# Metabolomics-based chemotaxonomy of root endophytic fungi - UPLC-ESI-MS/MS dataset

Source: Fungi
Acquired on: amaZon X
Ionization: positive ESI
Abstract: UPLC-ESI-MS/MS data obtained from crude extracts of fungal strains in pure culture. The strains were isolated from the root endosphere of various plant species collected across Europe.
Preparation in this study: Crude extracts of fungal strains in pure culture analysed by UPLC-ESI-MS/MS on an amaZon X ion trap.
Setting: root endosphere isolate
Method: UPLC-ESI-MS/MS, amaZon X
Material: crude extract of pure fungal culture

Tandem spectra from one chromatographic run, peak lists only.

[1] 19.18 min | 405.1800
msms = {115.0481: 39.9, 133.9909: 40.5, 201.1780: 30.6, 324.1156: 43.2, 333.0295: 36.7, 358.2409: 63.9, 359.8178: 31.9, 372.0533: 56.1, 378.9404: 42.0, 391.8344: 100.0}

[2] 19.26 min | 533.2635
msms = {229.1155: 51.5, 239.1470: 100.0, 283.0989: 39.2, 339.2179: 51.5, 357.0536: 38.3, 445.1958: 49.2, 512.7704: 42.6, 515.4626: 39.1, 519.0845: 94.0, 519.3768: 38.0}

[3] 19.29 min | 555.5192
msms = {495.6795: 52.9, 499.4602: 63.2, 509.8681: 78.5, 510.6165: 92.1, 511.0237: 56.0, 535.9611: 58.0, 537.7094: 64.3, 538.1562: 93.5, 545.6159: 74.9, 545.9311: 100.0}

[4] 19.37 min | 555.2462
msms = {267.9622: 77.7, 356.0530: 43.0, 449.2096: 56.5, 468.2411: 77.1, 509.5547: 60.6, 509.8552: 93.5, 513.8214: 50.5, 534.1462: 100.0, 546.1482: 58.4, 551.3030: 45.8}

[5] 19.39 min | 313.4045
msms = {109.1169: 75.3, 139.1300: 100.0, 151.1597: 36.8, 239.2041: 90.7, 248.9281: 38.0, 257.0528: 43.2, 267.1201: 36.3, 294.1776: 42.9, 295.7758: 41.5, 296.2101: 33.6}
